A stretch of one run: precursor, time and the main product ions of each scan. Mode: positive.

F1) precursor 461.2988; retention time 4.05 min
{120.083 | 2153; 129.098 | 2064; 159.090 | 1406; 201.123 | 1904; 215.146 | 1743; 229.123 | 2776; 263.138 | 1975; 270.066 | 1548; 293.041 | 1512; 332.225 | 1869; 397.281 | 1832; 415.290 | 2064; 416.301 | 2313; 444.315 | 2224; 446.314 | 2581; 459.181 | 1655; 459.284 | 1832; 461.302 | 10000}

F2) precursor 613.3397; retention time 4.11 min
{103.057 | 1044; 120.082 | 1082; 201.125 | 1107; 215.137 | 1836; 223.167 | 1019; 235.108 | 1359; 241.089 | 981; 279.100 | 1019; 298.177 | 1421; 307.123 | 1006; 333.152 | 1233; 347.682 | 969; 365.719 | 981; 392.226 | 956; 425.167 | 1031; 479.104 | 969; 487.319 | 1031; 613.338 | 10000}

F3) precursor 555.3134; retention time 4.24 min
{127.086 | 1179; 129.106 | 633; 155.082 | 929; 159.089 | 732; 183.151 | 697; 199.184 | 1202; 221.097 | 679; 227.102 | 1278; 228.133 | 621; 229.155 | 10000; 230.160 | 1266; 240.132 | 598; 355.165 | 1567; 395.153 | 1150; 466.221 | 633; 494.221 | 778; 511.243 | 691; 541.260 | 795}

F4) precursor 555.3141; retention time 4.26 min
{120.079 | 791; 129.102 | 883; 155.081 | 1100; 183.112 | 642; 183.150 | 1548; 185.169 | 693; 201.120 | 607; 227.101 | 923; 227.176 | 1152; 229.154 | 10000; 230.159 | 2333; 266.116 | 1398; 301.158 | 722; 311.132 | 630; 355.161 | 1066; 412.180 | 607; 523.262 | 779; 541.255 | 739}

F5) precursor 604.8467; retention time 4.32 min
{129.102 | 1775; 147.120 | 1746; 155.081 | 2854; 159.096 | 1260; 229.155 | 10000; 230.154 | 2322; 233.168 | 1654; 241.086 | 1396; 263.133 | 1654; 310.146 | 1260; 321.126 | 1699; 367.165 | 1335; 395.149 | 1290; 408.834 | 1214; 412.176 | 1912; 445.181 | 1290; 510.242 | 1456; 603.226 | 1320}

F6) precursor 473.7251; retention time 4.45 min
{110.072 | 2156; 120.081 | 9302; 132.103 | 1844; 167.092 | 4370; 178.063 | 3320; 195.086 | 10000; 213.088 | 2369; 228.134 | 2427; 229.159 | 2097; 230.113 | 4700; 231.115 | 2815; 297.137 | 3689; 302.148 | 2194; 308.170 | 2737; 316.117 | 2000; 342.158 | 2756; 366.179 | 2622; 461.739 | 1980}

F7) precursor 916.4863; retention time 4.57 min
{117.096 | 1171; 145.048 | 2421; 271.129 | 1076; 294.227 | 1013; 316.177 | 1044; 432.341 | 1013; 490.309 | 1044; 533.335 | 1108; 556.690 | 1044; 627.652 | 1155; 630.933 | 1060; 662.479 | 1108; 664.896 | 1060; 666.193 | 1076; 670.659 | 1060; 900.495 | 1345; 901.507 | 1092; 916.488 | 10000}

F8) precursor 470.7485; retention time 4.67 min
{138.128 | 501; 140.108 | 1077; 145.050 | 428; 162.128 | 3735; 163.131 | 596; 166.123 | 404; 347.097 | 535; 391.183 | 726; 414.336 | 690; 432.346 | 2649; 433.350 | 846; 452.736 | 1060; 453.238 | 598; 453.743 | 418; 461.743 | 7148; 462.245 | 4341; 462.746 | 1326; 470.748 | 10000}

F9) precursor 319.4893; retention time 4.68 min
{98.977 | 3772; 110.978 | 3188; 119.021 | 2404; 140.106 | 3306; 141.116 | 2754; 143.004 | 2905; 158.996 | 2805; 162.127 | 10000; 176.143 | 2688; 182.035 | 2588; 191.042 | 3254; 201.007 | 5093; 219.017 | 4106; 242.056 | 3872; 243.019 | 3706; 261.029 | 2888; 279.033 | 2438; 314.250 | 2705}

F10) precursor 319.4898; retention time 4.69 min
{98.978 | 2754; 120.080 | 2966; 128.988 | 4175; 140.105 | 3589; 141.116 | 3394; 143.002 | 3108; 145.104 | 2717; 158.994 | 3499; 161.022 | 2433; 162.129 | 10000; 164.144 | 2397; 196.096 | 3340; 201.007 | 5220; 219.017 | 6377; 237.029 | 3518; 242.053 | 2717; 261.031 | 3320; 279.040 | 2966}

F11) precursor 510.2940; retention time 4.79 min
{117.036 | 1627; 120.081 | 10000; 126.061 | 2527; 129.106 | 2334; 136.073 | 1755; 143.113 | 1606; 144.081 | 1799; 162.086 | 3748; 173.131 | 2078; 208.151 | 1584; 229.153 | 2313; 245.039 | 1777; 264.053 | 1692; 287.019 | 1584; 317.159 | 1863; 323.250 | 1927; 414.334 | 1713; 432.352 | 2869}

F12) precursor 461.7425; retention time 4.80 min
{120.080 | 1071; 140.106 | 796; 142.122 | 873; 145.102 | 916; 148.120 | 739; 157.096 | 683; 161.133 | 1655; 162.130 | 887; 173.135 | 810; 207.110 | 1057; 229.158 | 838; 255.210 | 1782; 391.185 | 4578; 391.684 | 3162; 414.335 | 2388; 415.345 | 1478; 447.748 | 845; 461.741 | 10000}

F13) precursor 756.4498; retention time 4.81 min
{120.080 | 1611; 138.057 | 2159; 162.127 | 1594; 163.054 | 1262; 229.152 | 1378; 263.135 | 1445; 281.189 | 1246; 312.178 | 1345; 323.707 | 1428; 432.345 | 4053; 433.357 | 1893; 514.869 | 1428; 584.795 | 1378; 589.254 | 1412; 689.302 | 1262; 720.423 | 1462; 738.445 | 2974; 756.457 | 10000}

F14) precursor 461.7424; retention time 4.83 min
{95.085 | 1248; 121.100 | 998; 142.125 | 1497; 145.054 | 1248; 161.132 | 1098; 182.104 | 869; 183.057 | 1078; 207.113 | 1257; 235.103 | 948; 255.207 | 3962; 256.210 | 998; 273.223 | 918; 391.184 | 4370; 391.685 | 1298; 392.188 | 1008; 396.321 | 1008; 414.338 | 3054; 461.742 | 10000}

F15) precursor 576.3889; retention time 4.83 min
{137.131 | 587; 147.118 | 671; 161.135 | 581; 173.128 | 529; 255.210 | 1853; 256.215 | 2175; 273.226 | 1014; 302.149 | 814; 324.105 | 575; 368.333 | 814; 396.320 | 613; 397.336 | 575; 400.919 | 839; 408.212 | 549; 414.329 | 600; 415.346 | 581; 435.271 | 1110; 576.388 | 10000}

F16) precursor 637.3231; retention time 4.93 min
{199.103 | 615; 247.143 | 559; 271.140 | 497; 329.147 | 503; 334.148 | 442; 343.166 | 4880; 344.173 | 10000; 344.231 | 760; 345.176 | 2627; 346.181 | 475; 356.020 | 430; 376.179 | 470; 468.250 | 676; 469.254 | 1929; 470.257 | 509; 512.242 | 1610; 513.240 | 470; 637.321 | 4143}

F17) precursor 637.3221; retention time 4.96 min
{183.152 | 360; 186.128 | 325; 201.127 | 345; 202.130 | 388; 271.141 | 423; 320.010 | 470; 326.164 | 404; 343.167 | 4021; 344.172 | 10000; 345.177 | 2603; 346.179 | 596; 357.184 | 474; 399.238 | 443; 469.259 | 1924; 470.255 | 941; 512.236 | 2061; 544.173 | 360; 637.325 | 2888}

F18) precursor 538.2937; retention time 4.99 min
{120.080 | 1731; 133.090 | 1224; 137.022 | 1433; 138.092 | 1433; 144.078 | 1687; 171.054 | 1119; 200.135 | 1105; 210.108 | 1149; 245.097 | 1359; 245.134 | 1105; 270.128 | 1224; 346.916 | 1164; 347.045 | 1105; 453.226 | 1149; 514.220 | 1179; 535.283 | 1627; 535.780 | 1418; 538.297 | 10000}

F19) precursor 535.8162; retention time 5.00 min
{114.104 | 7625; 122.093 | 7318; 132.994 | 7011; 159.116 | 10000; 177.111 | 7523; 188.102 | 7421; 191.074 | 9892; 200.147 | 7523; 211.176 | 8659; 221.141 | 7216; 241.068 | 7318; 268.155 | 7421; 304.042 | 7318; 313.208 | 9278; 391.173 | 7318; 428.346 | 7216; 450.103 | 7114; 479.710 | 9483}

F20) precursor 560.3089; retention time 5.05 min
{133.083 | 706; 144.078 | 727; 166.092 | 988; 173.019 | 501; 177.108 | 768; 240.115 | 803; 349.932 | 508; 353.111 | 617; 375.153 | 569; 378.161 | 542; 386.712 | 535; 393.132 | 528; 422.192 | 501; 467.206 | 583; 557.303 | 844; 557.806 | 734; 558.270 | 604; 560.309 | 10000}

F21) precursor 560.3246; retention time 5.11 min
{96.057 | 1271; 102.067 | 4797; 117.997 | 1356; 129.139 | 1339; 133.086 | 10000; 166.088 | 1288; 177.112 | 2524; 179.117 | 1288; 188.160 | 1390; 194.117 | 1475; 239.201 | 1288; 303.206 | 1423; 308.190 | 1423; 377.125 | 2000; 396.933 | 1339; 414.201 | 1220; 420.202 | 1339; 428.201 | 1288}

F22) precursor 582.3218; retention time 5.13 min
{133.084 | 1052; 157.101 | 652; 166.089 | 1556; 211.114 | 953; 211.143 | 668; 238.139 | 644; 243.059 | 790; 255.169 | 579; 276.060 | 627; 317.089 | 668; 357.183 | 823; 358.111 | 725; 452.720 | 758; 470.537 | 636; 487.143 | 929; 575.001 | 717; 579.304 | 685; 582.320 | 10000}

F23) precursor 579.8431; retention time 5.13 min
{143.113 | 6333; 188.105 | 8057; 200.127 | 4390; 215.131 | 6113; 229.049 | 5000; 229.114 | 6831; 229.153 | 5278; 259.121 | 4390; 269.788 | 5391; 304.184 | 6001; 315.142 | 4666; 321.027 | 4055; 322.218 | 4443; 361.063 | 4277; 395.149 | 4167; 458.721 | 4277; 576.390 | 5225; 577.390 | 10000}

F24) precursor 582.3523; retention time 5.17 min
{102.068 | 10000; 111.074 | 1755; 124.081 | 7876; 126.090 | 1709; 133.087 | 6719; 146.094 | 2217; 177.111 | 4734; 195.110 | 1802; 201.108 | 1639; 211.115 | 2009; 221.142 | 1870; 289.101 | 1779; 343.183 | 1709; 386.742 | 1639; 391.147 | 1893; 430.459 | 1686; 569.367 | 1639; 580.344 | 2102}

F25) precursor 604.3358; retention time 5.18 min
{102.067 | 873; 133.085 | 1510; 143.045 | 637; 144.077 | 1544; 177.116 | 711; 188.104 | 751; 197.164 | 521; 210.119 | 1056; 221.133 | 582; 314.099 | 542; 448.215 | 542; 481.261 | 663; 484.249 | 637; 512.716 | 501; 515.781 | 603; 525.464 | 555; 601.836 | 1395; 604.336 | 10000}

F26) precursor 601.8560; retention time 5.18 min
{122.065 | 2935; 133.087 | 10000; 133.110 | 3127; 134.086 | 3474; 147.055 | 3281; 166.088 | 4827; 168.107 | 3127; 177.112 | 6411; 188.104 | 6099; 190.122 | 5405; 199.099 | 4480; 210.117 | 6484; 215.091 | 3860; 221.129 | 4170; 322.703 | 3206; 440.284 | 3049; 462.219 | 4788; 481.375 | 3281}

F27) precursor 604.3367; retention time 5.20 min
{120.074 | 1656; 124.082 | 2106; 133.086 | 5811; 144.076 | 3450; 177.111 | 2925; 226.832 | 1578; 230.114 | 3840; 252.095 | 1501; 263.136 | 2300; 287.214 | 2358; 337.216 | 1715; 369.176 | 1501; 410.130 | 1676; 423.202 | 1676; 542.773 | 1598; 588.821 | 1656; 601.331 | 3022; 604.338 | 10000}

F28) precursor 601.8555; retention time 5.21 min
{102.070 | 3000; 124.081 | 4851; 133.087 | 10000; 146.093 | 5327; 155.101 | 2800; 157.099 | 1825; 177.112 | 9048; 190.122 | 1949; 200.126 | 1875; 221.141 | 3149; 257.148 | 1851; 277.870 | 1825; 291.037 | 1825; 297.084 | 1899; 303.115 | 2050; 317.125 | 1825; 320.860 | 1875; 341.215 | 2225}

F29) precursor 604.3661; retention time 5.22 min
{102.069 | 6777; 115.076 | 1556; 124.079 | 2019; 133.085 | 10000; 134.091 | 1417; 146.094 | 3699; 155.101 | 1880; 159.093 | 1556; 177.113 | 4346; 178.118 | 1310; 201.127 | 1541; 213.157 | 1541; 229.116 | 1279; 304.135 | 1263; 304.184 | 1403; 376.217 | 1680; 378.012 | 1326; 594.012 | 1263}

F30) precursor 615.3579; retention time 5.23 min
{102.068 | 2018; 133.085 | 10000; 134.092 | 1989; 144.078 | 2810; 155.098 | 1630; 166.088 | 1599; 168.104 | 1316; 177.111 | 7461; 179.117 | 1510; 199.096 | 1345; 210.115 | 1630; 221.140 | 1838; 283.173 | 1345; 355.228 | 1614; 357.179 | 1793; 406.186 | 1479; 469.248 | 1614; 551.296 | 1436}

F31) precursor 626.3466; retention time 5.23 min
{133.086 | 1028; 144.074 | 893; 166.090 | 476; 199.106 | 388; 221.142 | 395; 243.118 | 348; 262.124 | 483; 287.151 | 359; 352.963 | 406; 500.234 | 359; 502.331 | 373; 541.017 | 333; 615.345 | 392; 623.039 | 842; 623.344 | 765; 624.024 | 461; 624.339 | 794; 626.347 | 10000}

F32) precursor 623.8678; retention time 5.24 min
{124.082 | 471; 133.084 | 1620; 144.073 | 760; 166.091 | 912; 177.112 | 723; 265.165 | 398; 289.948 | 444; 351.956 | 599; 393.975 | 690; 413.978 | 568; 455.989 | 696; 466.235 | 359; 477.992 | 623; 540.001 | 1489; 541.005 | 362; 558.017 | 438; 622.028 | 10000}

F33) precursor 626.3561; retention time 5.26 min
{102.072 | 1340; 111.068 | 1215; 124.080 | 2668; 133.087 | 3589; 146.097 | 1606; 155.102 | 2192; 169.137 | 1187; 177.115 | 3618; 188.107 | 2039; 221.133 | 1815; 229.153 | 1522; 291.115 | 1494; 392.207 | 1257; 483.231 | 1746; 521.000 | 1299; 530.109 | 1285; 623.035 | 2123; 626.352 | 10000}

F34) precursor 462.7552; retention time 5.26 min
{97.031 | 483; 127.042 | 690; 145.052 | 756; 161.134 | 1488; 255.210 | 1149; 274.230 | 583; 347.094 | 1322; 391.191 | 2559; 391.688 | 1070; 392.193 | 471; 398.347 | 570; 416.357 | 2686; 417.359 | 488; 426.213 | 550; 453.746 | 2625; 454.247 | 1793; 455.250 | 550; 462.754 | 10000}

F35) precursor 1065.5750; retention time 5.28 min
{115.080 | 1063; 127.043 | 1882; 145.054 | 7490; 161.138 | 831; 163.065 | 7603; 167.110 | 1763; 255.218 | 7817; 256.218 | 1400; 273.228 | 10000; 274.232 | 2297; 325.120 | 3174; 399.333 | 1327; 417.347 | 6426; 418.352 | 1503; 435.285 | 2319; 579.404 | 1897; 903.517 | 1580; 1065.573 | 4031}

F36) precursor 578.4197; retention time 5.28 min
{97.033 | 433; 107.088 | 532; 121.103 | 458; 147.121 | 450; 159.120 | 756; 161.137 | 3665; 162.141 | 469; 173.135 | 494; 255.217 | 3757; 256.219 | 800; 273.228 | 8804; 274.230 | 1396; 285.264 | 515; 417.346 | 2014; 418.352 | 656; 560.411 | 880; 561.419 | 475; 578.420 | 10000}

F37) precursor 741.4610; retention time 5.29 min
{109.070 | 555; 115.079 | 805; 145.054 | 608; 147.121 | 569; 159.122 | 667; 161.137 | 2534; 167.110 | 807; 173.136 | 520; 255.217 | 10000; 256.220 | 3728; 273.228 | 3201; 285.265 | 949; 435.284 | 8076; 436.288 | 2263; 437.290 | 474; 579.404 | 3406; 580.407 | 1558; 741.461 | 1195}

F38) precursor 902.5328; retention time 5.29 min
{163.065 | 485; 255.219 | 587; 257.220 | 274; 273.229 | 518; 274.232 | 395; 304.164 | 255; 381.331 | 238; 399.180 | 348; 416.367 | 340; 417.357 | 490; 470.216 | 280; 516.257 | 285; 569.434 | 252; 580.417 | 337; 597.343 | 408; 884.524 | 310; 900.512 | 318; 902.534 | 10000}

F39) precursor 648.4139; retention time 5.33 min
{102.072 | 5176; 124.084 | 3235; 131.076 | 2971; 133.090 | 10000; 146.100 | 2607; 155.102 | 2551; 156.113 | 1548; 166.089 | 1758; 168.111 | 1702; 177.117 | 4407; 177.142 | 1339; 221.142 | 1785; 228.143 | 1422; 230.132 | 1422; 247.153 | 1395; 248.148 | 1311; 306.201 | 1422; 482.222 | 1715}

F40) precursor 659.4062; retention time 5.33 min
{102.073 | 2803; 133.092 | 9624; 144.083 | 7739; 155.103 | 1652; 166.098 | 6699; 175.103 | 3179; 177.118 | 10000; 185.137 | 2025; 188.109 | 3318; 214.163 | 1433; 221.142 | 3101; 241.122 | 1698; 246.145 | 1401; 265.172 | 2041; 287.146 | 2228; 288.176 | 1449; 305.162 | 1620; 413.285 | 1558}

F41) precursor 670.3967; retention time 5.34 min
{133.092 | 1320; 144.080 | 1302; 166.093 | 1302; 177.117 | 1824; 188.107 | 920; 200.124 | 318; 210.124 | 370; 221.148 | 574; 240.120 | 663; 254.137 | 338; 255.215 | 468; 375.210 | 338; 423.093 | 346; 657.396 | 493; 667.386 | 525; 667.882 | 724; 668.401 | 395; 670.397 | 10000}

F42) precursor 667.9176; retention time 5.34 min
{102.073 | 3169; 124.086 | 2064; 133.090 | 10000; 136.082 | 2310; 144.081 | 9116; 146.103 | 1917; 155.083 | 1917; 166.094 | 4595; 175.108 | 2776; 177.117 | 6289; 178.120 | 3293; 188.107 | 3882; 221.146 | 4546; 232.139 | 2678; 254.148 | 2703; 407.027 | 2310; 419.231 | 2310; 652.327 | 2211}

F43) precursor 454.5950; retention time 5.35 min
{120.085 | 5044; 133.090 | 5386; 144.081 | 10000; 152.065 | 5386; 153.059 | 6035; 177.120 | 5645; 207.066 | 5474; 215.143 | 8623; 227.107 | 4785; 233.078 | 4353; 255.226 | 4482; 259.090 | 3923; 275.070 | 4612; 277.092 | 5864; 341.247 | 4138; 347.151 | 4182; 373.217 | 3923; 452.925 | 4482}

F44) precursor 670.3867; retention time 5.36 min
{102.068 | 5435; 111.073 | 1439; 113.062 | 1026; 124.081 | 3066; 131.070 | 1958; 133.087 | 10000; 144.075 | 2228; 146.095 | 1662; 155.100 | 3031; 166.090 | 2111; 168.113 | 991; 174.064 | 967; 177.112 | 3148; 177.152 | 967; 183.076 | 979; 221.140 | 1745; 254.154 | 1014; 667.335 | 1250}

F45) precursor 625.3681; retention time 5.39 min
{180.102 | 580; 289.158 | 531; 301.158 | 1840; 302.160 | 612; 303.175 | 365; 329.151 | 697; 343.170 | 1832; 344.177 | 5293; 345.182 | 772; 468.255 | 10000; 469.258 | 3870; 470.260 | 1036; 593.342 | 6899; 593.422 | 428; 594.342 | 3674; 595.349 | 1244; 622.035 | 3472; 623.043 | 772}

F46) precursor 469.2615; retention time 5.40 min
{102.070 | 5508; 133.089 | 9580; 134.975 | 3931; 138.034 | 3545; 144.079 | 10000; 146.093 | 4631; 160.045 | 4841; 166.092 | 5752; 177.117 | 5684; 188.104 | 4912; 207.057 | 3999; 218.105 | 4631; 221.140 | 4702; 277.101 | 4316; 284.138 | 4280; 349.189 | 4983; 350.190 | 4175; 467.251 | 5967}

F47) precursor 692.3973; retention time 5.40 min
{122.068 | 809; 124.085 | 712; 133.087 | 3870; 144.078 | 864; 146.094 | 1287; 155.098 | 1539; 166.090 | 664; 177.060 | 676; 177.113 | 2610; 178.116 | 876; 188.103 | 1787; 199.133 | 676; 221.138 | 1021; 265.168 | 676; 339.163 | 682; 436.237 | 658; 633.300 | 930; 692.394 | 10000}

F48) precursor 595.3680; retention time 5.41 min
{166.092 | 559; 344.182 | 395; 345.192 | 5967; 346.194 | 1167; 470.280 | 10000; 471.282 | 2462; 472.285 | 399; 595.368 | 6382}

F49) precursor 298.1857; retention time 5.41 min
{124.079 | 2646; 126.097 | 5146; 152.075 | 3550; 160.081 | 3330; 166.090 | 8037; 178.090 | 3594; 180.104 | 5757; 211.129 | 4377; 212.138 | 3882; 213.144 | 3528; 225.145 | 6396; 227.161 | 3860; 271.151 | 2404; 272.159 | 2734; 273.161 | 2294; 284.162 | 2183; 285.168 | 10000; 286.173 | 2250}

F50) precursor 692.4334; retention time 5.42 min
{102.072 | 4322; 124.085 | 2740; 133.090 | 10000; 134.093 | 1213; 144.083 | 1647; 146.100 | 1516; 155.106 | 5893; 159.109 | 1376; 163.042 | 1246; 166.093 | 1408; 168.110 | 1159; 175.099 | 1592; 177.117 | 9282; 180.106 | 1213; 221.145 | 2329; 401.105 | 1116; 508.228 | 1463; 633.321 | 2730}

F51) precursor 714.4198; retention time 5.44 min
{124.089 | 333; 133.090 | 1566; 144.081 | 1044; 166.096 | 669; 177.117 | 974; 178.120 | 250; 188.107 | 440; 215.141 | 324; 221.142 | 357; 277.156 | 263; 419.232 | 275; 469.282 | 260; 513.836 | 257; 517.271 | 272; 617.330 | 370; 701.384 | 250; 706.540 | 247; 714.421 | 10000}

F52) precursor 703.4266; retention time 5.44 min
{133.090 | 10000; 136.082 | 1087; 144.081 | 2277; 166.094 | 5269; 175.105 | 1215; 177.116 | 5347; 187.040 | 1215; 219.127 | 1266; 221.141 | 1100; 254.139 | 997; 302.163 | 997; 331.183 | 1061; 399.124 | 1138; 402.455 | 984; 408.144 | 1598; 469.277 | 1010; 648.297 | 1010; 661.186 | 1406}

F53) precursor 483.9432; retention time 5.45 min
{102.071 | 3464; 124.083 | 3008; 131.077 | 1910; 133.091 | 6626; 144.080 | 2744; 146.098 | 2529; 166.096 | 1544; 174.081 | 1362; 177.116 | 10000; 239.153 | 1311; 305.161 | 1454; 349.187 | 1769; 393.216 | 1575; 437.251 | 1870; 481.268 | 1901; 481.935 | 3770; 482.270 | 2622; 483.942 | 2683}

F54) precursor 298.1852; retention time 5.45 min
{122.099 | 3225; 124.078 | 4626; 138.096 | 3193; 148.081 | 3811; 152.075 | 3518; 159.015 | 3257; 160.078 | 3093; 166.090 | 8467; 180.107 | 3323; 211.127 | 7588; 212.134 | 4724; 213.143 | 7002; 223.131 | 3682; 225.146 | 4822; 271.153 | 3127; 272.159 | 3159; 273.167 | 4495; 285.167 | 10000}

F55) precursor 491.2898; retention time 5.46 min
{102.071 | 2119; 124.086 | 2515; 130.049 | 1917; 133.090 | 10000; 139.056 | 4001; 144.081 | 4578; 146.098 | 1996; 160.051 | 2220; 166.095 | 4182; 174.080 | 2209; 177.118 | 6875; 188.105 | 3506; 221.144 | 7046; 277.104 | 1940; 331.172 | 2920; 349.185 | 1996; 437.244 | 2063; 481.275 | 1962}

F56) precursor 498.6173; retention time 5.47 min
{124.083 | 2252; 133.089 | 10000; 144.080 | 6240; 160.050 | 2749; 166.094 | 4768; 177.114 | 7847; 188.103 | 2069; 207.054 | 2268; 210.121 | 1987; 218.107 | 4204; 233.077 | 3726; 251.080 | 3162; 287.155 | 1953; 449.251 | 1920; 481.945 | 2915; 496.501 | 1755; 496.607 | 8164; 496.947 | 8262}

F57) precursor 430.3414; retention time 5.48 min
{102.077 | 1287; 121.113 | 1431; 128.073 | 2700; 151.114 | 1268; 161.144 | 1975; 171.107 | 1377; 211.048 | 1287; 234.103 | 1414; 238.172 | 1377; 239.161 | 1287; 244.913 | 1414; 255.218 | 1486; 261.144 | 1322; 275.156 | 1467; 287.757 | 1594; 309.102 | 1250; 322.846 | 1613; 430.341 | 10000}

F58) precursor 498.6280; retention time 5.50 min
{102.071 | 4399; 124.084 | 3901; 133.090 | 10000; 144.082 | 3816; 146.097 | 4429; 155.103 | 1436; 166.093 | 1785; 168.110 | 1281; 177.117 | 8535; 219.126 | 1334; 221.144 | 1847; 349.193 | 1559; 393.214 | 1799; 420.228 | 1187; 437.247 | 3242; 481.272 | 2172; 482.270 | 1420; 496.946 | 1823}

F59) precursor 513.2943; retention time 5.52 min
{102.069 | 1478; 133.088 | 6694; 137.069 | 1401; 138.035 | 1683; 144.080 | 3569; 147.040 | 1517; 166.095 | 2383; 177.117 | 3162; 188.106 | 1946; 233.075 | 1566; 277.101 | 1848; 287.155 | 1644; 375.208 | 1362; 391.206 | 1498; 437.244 | 2179; 511.289 | 5942; 511.623 | 3328; 513.294 | 10000}

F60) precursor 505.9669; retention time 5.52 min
{102.071 | 3152; 124.086 | 1671; 131.073 | 1643; 133.089 | 10000; 138.036 | 1873; 144.080 | 3103; 146.097 | 2417; 152.063 | 1796; 155.105 | 1394; 166.097 | 1318; 174.074 | 2330; 177.116 | 6514; 178.123 | 1261; 188.108 | 1881; 196.089 | 1661; 221.142 | 3486; 232.134 | 1175; 262.133 | 1184}

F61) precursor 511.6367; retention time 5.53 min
{102.072 | 3711; 124.085 | 2222; 133.089 | 8511; 138.037 | 1252; 144.080 | 3147; 146.096 | 1956; 155.103 | 1562; 166.093 | 3223; 168.112 | 1222; 174.076 | 1415; 177.116 | 10000; 188.107 | 2267; 221.141 | 1741; 391.199 | 1311; 393.221 | 1274; 437.244 | 1296; 463.267 | 1400; 481.270 | 1770}

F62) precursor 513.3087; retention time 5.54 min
{102.072 | 3704; 124.085 | 2115; 133.089 | 10000; 144.080 | 1947; 146.098 | 1300; 155.102 | 1300; 166.092 | 2578; 168.109 | 1185; 177.115 | 4824; 188.106 | 974; 221.139 | 1996; 349.185 | 1115; 349.262 | 892; 375.198 | 843; 391.205 | 843; 437.249 | 1294; 481.268 | 865; 482.277 | 892}

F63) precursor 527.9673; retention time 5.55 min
{102.069 | 779; 124.084 | 779; 133.089 | 3899; 134.092 | 1138; 144.081 | 2469; 166.092 | 1449; 174.078 | 862; 177.115 | 3425; 188.107 | 1331; 189.044 | 1223; 221.141 | 927; 233.074 | 1749; 251.086 | 936; 277.100 | 941; 349.198 | 774; 525.960 | 4412; 526.297 | 3303; 527.965 | 10000}

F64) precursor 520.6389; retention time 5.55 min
{102.070 | 2991; 124.083 | 2698; 131.068 | 1422; 133.088 | 9810; 144.079 | 4338; 152.063 | 2054; 166.092 | 4275; 174.076 | 3018; 177.114 | 10000; 178.118 | 1349; 188.109 | 1844; 218.101 | 2358; 221.140 | 3550; 233.075 | 2871; 240.121 | 1349; 309.198 | 1597; 331.180 | 1367; 437.245 | 1798}

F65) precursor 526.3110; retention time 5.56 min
{133.088 | 10000; 138.034 | 2311; 144.079 | 4380; 166.094 | 2131; 177.114 | 5469; 182.061 | 1429; 188.107 | 2150; 196.088 | 1781; 205.019 | 1511; 210.115 | 1547; 218.100 | 1493; 221.144 | 2230; 251.092 | 1565; 262.134 | 1565; 277.101 | 1870; 321.127 | 1816; 391.213 | 1439; 393.215 | 2338}

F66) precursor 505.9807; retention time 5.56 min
{77.935 | 698; 102.070 | 3311; 111.075 | 1655; 115.078 | 870; 124.082 | 3271; 133.089 | 10000; 144.082 | 1224; 152.070 | 729; 155.103 | 1671; 157.089 | 1067; 166.091 | 1059; 174.075 | 910; 175.099 | 651; 177.116 | 4785; 217.155 | 651; 221.139 | 823; 250.093 | 643; 472.253 | 753}

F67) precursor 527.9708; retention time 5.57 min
{102.068 | 4407; 124.082 | 2153; 133.087 | 10000; 134.093 | 1063; 144.078 | 3318; 146.095 | 1296; 155.099 | 2031; 166.091 | 2671; 177.115 | 5547; 182.063 | 1085; 188.104 | 1508; 221.141 | 1625; 349.189 | 1116; 393.214 | 942; 419.228 | 1106; 437.245 | 1545; 525.957 | 3503; 526.288 | 2069}

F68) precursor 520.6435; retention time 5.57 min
{102.068 | 7173; 113.059 | 1281; 124.081 | 2664; 131.070 | 1229; 133.087 | 10000; 134.091 | 968; 138.032 | 1191; 144.077 | 1847; 146.095 | 2922; 155.100 | 1688; 166.088 | 1312; 177.113 | 6909; 188.105 | 905; 221.140 | 2375; 233.068 | 847; 321.117 | 764; 341.234 | 809; 479.241 | 745}

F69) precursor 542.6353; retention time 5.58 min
{133.087 | 2678; 138.036 | 847; 144.079 | 2286; 166.090 | 1798; 174.073 | 676; 177.114 | 2271; 182.058 | 748; 188.104 | 931; 196.085 | 823; 218.100 | 787; 233.071 | 795; 240.115 | 668; 251.082 | 687; 375.209 | 720; 526.277 | 844; 540.631 | 3232; 540.965 | 2646; 542.634 | 10000}

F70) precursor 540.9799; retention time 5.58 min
{102.068 | 1486; 124.083 | 1368; 133.087 | 10000; 138.029 | 2065; 144.078 | 7753; 160.047 | 2029; 164.046 | 1287; 166.091 | 3406; 174.075 | 1766; 177.113 | 6071; 188.105 | 2247; 196.086 | 1322; 204.071 | 2210; 221.138 | 2528; 233.071 | 3116; 240.109 | 1739; 277.097 | 1992; 365.150 | 1703}

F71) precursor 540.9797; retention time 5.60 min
{102.069 | 2502; 124.082 | 1833; 133.087 | 10000; 138.034 | 1920; 144.078 | 5146; 146.065 | 1710; 146.094 | 1700; 166.093 | 1986; 177.113 | 7612; 188.102 | 2551; 204.076 | 1490; 233.068 | 1853; 277.098 | 2197; 437.240 | 1643; 523.936 | 1566; 525.287 | 2063; 525.945 | 1566; 526.294 | 1556}

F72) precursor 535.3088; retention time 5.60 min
{102.068 | 4075; 124.080 | 1880; 133.087 | 10000; 139.053 | 892; 144.078 | 3848; 145.020 | 924; 146.093 | 1493; 152.062 | 2275; 155.099 | 1224; 166.089 | 2378; 174.074 | 948; 177.114 | 5142; 179.142 | 1256; 188.102 | 1746; 221.138 | 2512; 240.112 | 924; 249.116 | 940; 287.159 | 940}

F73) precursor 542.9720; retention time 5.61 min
{102.072 | 3300; 124.082 | 4062; 133.088 | 10000; 134.092 | 1691; 144.079 | 7513; 146.095 | 4373; 155.102 | 2825; 166.090 | 3671; 177.114 | 10000; 188.104 | 2571; 210.118 | 1810; 221.140 | 3257; 393.210 | 2673; 481.266 | 1878; 525.289 | 1979; 540.635 | 2859; 541.299 | 2640; 542.970 | 7986}

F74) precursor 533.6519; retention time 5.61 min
{102.069 | 4351; 111.073 | 804; 115.078 | 615; 124.082 | 4167; 131.064 | 800; 133.087 | 10000; 134.090 | 974; 144.078 | 2455; 146.096 | 2338; 155.100 | 2415; 166.090 | 1404; 168.107 | 840; 174.073 | 630; 177.112 | 5190; 190.123 | 667; 210.119 | 702; 221.135 | 1092; 437.232 | 677}

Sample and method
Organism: Homo sapiens
Instrument: maXis
Study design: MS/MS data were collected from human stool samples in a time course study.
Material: stool
Method: maXis instrument, MS/MS
Study: Human Stool Study from Human Stool
MassIVE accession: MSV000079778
